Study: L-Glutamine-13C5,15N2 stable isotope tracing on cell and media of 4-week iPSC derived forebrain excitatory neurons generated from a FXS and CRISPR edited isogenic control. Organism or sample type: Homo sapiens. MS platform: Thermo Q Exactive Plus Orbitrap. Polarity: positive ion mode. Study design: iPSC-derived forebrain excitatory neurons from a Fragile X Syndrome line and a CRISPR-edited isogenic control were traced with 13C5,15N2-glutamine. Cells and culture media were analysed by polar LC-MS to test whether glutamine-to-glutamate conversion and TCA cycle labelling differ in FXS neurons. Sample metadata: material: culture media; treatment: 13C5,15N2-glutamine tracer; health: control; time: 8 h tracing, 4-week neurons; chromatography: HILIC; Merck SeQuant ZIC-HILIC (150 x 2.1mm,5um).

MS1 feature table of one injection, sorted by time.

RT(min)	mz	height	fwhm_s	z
5.69	720.296	3.3e5	9	-
5.69	101.071	2.0e5	64	-
5.69	149.071	1.8e5	61	-
5.69	948.372	1.4e5	7	-
5.69	170.118	9.0e4	84	-
5.69	138.103	7.6e4	62	-
5.69	167.093	7.0e4	97	-
5.71	759.268	5.2e5	10	-
5.71	710.275	3.8e5	10	-
5.71	174.149	3.5e5	21	-
5.71	102.055	3.0e5	17	-
5.71	109.064	2.8e5	19	-
5.71	151.055	2.3e5	13	-
5.71	279.159	2.1e5	140	-
5.71	202.108	8.4e4	74	-
5.71	82.066	7.4e4	99	-
5.71	198.128	6.8e4	100	-
5.73	125.071	5.4e5	61	-
5.73	521.170	4.2e5	9	-
5.73	472.176	4.0e5	9	1
5.73	248.149	3.9e5	26	1
5.73	482.197	2.8e5	10	-
5.73	194.085	2.4e5	77	-
5.73	146.060	2.2e5	20	-
5.73	781.250	2.2e5	7	-
5.73	159.092	1.6e5	13	-
5.73	105.045	1.5e5	26	-
5.73	185.092	1.2e5	10	-
5.73	158.068	1.2e5	13	-
5.73	144.081	1.2e5	16	-
5.73	137.071	1.0e5	119	-
5.73	234.185	8.2e4	15	-
5.73	223.075	6.1e4	13	-
5.73	208.170	5.4e4	65	-
5.76	133.100	3.0e5	9	-
5.76	543.151	2.3e5	9	-
5.76	298.155	2.0e5	14	-
5.76	158.118	9.5e4	29	-
5.76	354.079	9.2e4	22	-
5.76	198.113	7.3e4	17	-
5.76	212.085	6.6e4	26	-
5.76	328.296	5.5e4	7	-
5.76	124.040	5.5e4	42	-
5.76	270.218	5.2e4	17	-
5.76	84.064	5.2e4	41	-
5.76	168.150	4.6e4	19	-
5.78	299.044	2.4e5	12	-
5.78	196.098	1.7e5	14	-
5.78	494.158	9.5e4	10	-
5.78	291.070	8.6e4	10	-
5.78	121.040	8.0e4	12	-
5.78	148.087	7.9e4	67	-
5.78	194.023	7.5e4	7	-
5.78	324.096	6.8e4	13	-
5.78	182.118	3.6e4	20	-
5.81	145.097	2.2e5	104	-
5.81	168.066	1.9e5	23	-
5.81	249.061	1.6e5	12	-
5.81	419.116	1.4e5	22	-
5.81	166.108	7.6e4	16	-
5.83	109.076	2.2e5	115	-
5.83	323.062	1.0e5	17	-
5.83	179.093	7.2e4	38	-
5.83	191.180	6.6e4	23	-
5.83	389.034	6.3e4	13	-
5.83	310.216	5.1e4	12	-
5.85	132.066	4.7e4	17	-
5.85	135.117	4.5e4	13	-
5.85	113.060	4.4e4	22	-
5.85	258.109	4.2e4	10	-
5.85	166.046	3.7e4	9	-
5.88	138.055	1.9e5	22	-
5.88	134.118	1.8e5	29	-
5.88	121.076	7.6e4	65	-
5.88	708.511	6.9e4	46	-
5.88	192.175	4.8e4	29	-
5.88	178.036	3.8e4	10	-
5.90	418.112	7.2e5	27	-
5.90	440.094	1.3e5	16	-
5.90	251.070	7.4e4	17	-
5.90	115.042	7.4e4	13	-
5.90	185.129	4.1e4	23	-
5.90	290.269	3.9e4	12	-
5.90	155.107	3.8e4	13	-
5.93	112.051	4.3e5	20	-
5.93	266.074	1.7e5	17	-
5.93	244.093	1.1e5	17	-
5.93	462.076	6.0e4	16	-
5.93	202.922	3.5e4	12	-
5.95	157.061	1.3e5	22	-
5.95	168.946	7.1e4	25	-
5.95	180.138	4.8e4	12	-
5.95	160.901	4.8e4	23	-
5.95	137.984	4.7e4	17	-
5.95	188.092	4.1e4	12	-
5.95	297.242	3.5e4	6	-
5.98	206.104	4.0e5	33	1
5.98	120.973	6.4e4	16	-
5.98	140.071	5.1e4	16	-
5.98	140.959	4.6e4	15	-
6.00	186.944	9.1e4	19	-
6.00	122.007	5.8e4	23	-
6.00	154.990	5.1e4	32	-
6.00	175.108	4.7e4	12	-
6.00	382.877	4.5e4	20	-
6.00	215.103	4.5e4	15	-
6.02	144.928	3.3e5	41	-
6.02	124.041	9.8e4	46	-
6.02	209.165	3.4e4	17	-
6.05	204.087	6.1e4	35	-
6.05	296.052	5.3e4	20	-
6.05	171.077	4.7e4	12	-
6.05	186.222	4.5e4	23	-
6.05	241.184	4.0e4	22	-
6.05	141.051	3.9e4	17	-
6.07	146.165	6.5e5	33	-
6.07	212.033	7.6e4	45	-
6.07	709.514	4.3e4	23	-
6.07	186.961	4.2e4	10	-
6.10	234.918	7.8e4	17	-
6.10	128.107	7.7e4	88	-
6.10	178.098	4.6e4	39	-
6.12	194.048	1.6e5	29	-
6.12	82.049	6.0e4	26	-
6.12	560.470	4.0e4	12	-
6.12	203.184	3.8e4	16	-
6.12	229.118	3.8e4	13	-
6.12	215.077	3.7e4	10	-
6.14	166.975	5.2e4	19	-
6.14	153.054	4.7e4	10	-
6.14	286.237	4.0e4	9	-
6.14	194.103	3.6e4	9	-
6.14	268.212	3.5e4	26	-
6.14	225.196	3.1e4	17	-
6.17	102.067	6.6e4	94	-
6.17	174.998	6.1e4	9	-
6.17	236.149	5.4e4	46	-
6.17	74.099	4.4e4	12	-
6.19	174.039	1.2e5	17	-
6.19	220.041	8.1e4	26	-
6.19	140.126	6.9e4	91	-
6.19	302.123	5.8e4	26	-
6.19	178.036	5.2e4	19	-
6.19	663.453	4.4e4	28	-
6.19	168.102	3.6e4	26	-
6.19	96.064	3.2e4	10	-
6.22	282.120	5.0e5	16	1
6.22	119.083	2.4e5	7	-
6.22	167.154	1.9e5	25	-
6.22	244.079	1.3e5	22	-
6.22	339.264	9.6e4	90	-
6.22	83.086	7.2e4	78	-
6.22	309.227	4.7e4	33	-
6.22	256.059	4.1e4	29	-
6.24	107.061	4.1e5	81	-
6.24	221.075	1.6e5	22	-
6.24	187.108	1.4e5	45	-
6.24	186.149	4.7e4	13	-
6.24	200.237	4.6e4	20	-
6.24	83.050	4.1e4	29	-
6.24	209.154	3.7e4	15	-
6.27	122.072	5.8e5	25	1
6.27	245.076	3.0e5	20	-
6.27	178.108	1.4e5	16	-
6.27	154.134	9.6e4	74	-
6.27	257.124	6.6e4	14	-
6.27	205.084	6.1e4	26	-
6.27	150.077	5.9e4	17	-
6.27	186.113	5.6e4	41	-
6.27	196.064	4.8e4	10	-
6.27	131.061	4.5e4	42	-
6.27	181.108	3.8e4	36	-
6.27	206.190	3.8e4	12	-
6.29	74.061	5.2e5	46	-
6.29	222.109	1.5e5	14	-
6.29	106.053	1.0e5	103	-
6.29	373.138	8.0e4	16	-
6.29	121.032	7.1e4	15	-
6.29	268.014	6.8e4	20	-
6.29	453.343	6.7e4	30	-
6.29	238.086	6.6e4	19	-
6.29	261.144	6.6e4	23	-
6.29	118.092	6.0e4	12	-
6.29	178.024	4.3e4	7	-
6.29	183.113	4.0e4	32	-
6.31	76.095	6.5e5	16	-
6.31	84.081	4.6e5	22	-
6.31	185.165	2.4e5	28	-
6.31	202.043	2.0e5	20	-
6.31	105.045	1.3e5	19	-
6.31	301.111	1.1e5	13	-
6.31	278.248	1.0e5	93	-
6.31	298.161	9.7e4	13	-
6.31	268.177	7.1e4	26	-
6.31	126.103	6.5e4	80	-
6.31	263.135	6.1e4	19	-
6.31	203.077	5.7e4	12	-
6.31	167.070	5.2e4	14	-
6.31	188.092	4.9e4	9	-
6.31	209.069	4.5e4	10	-
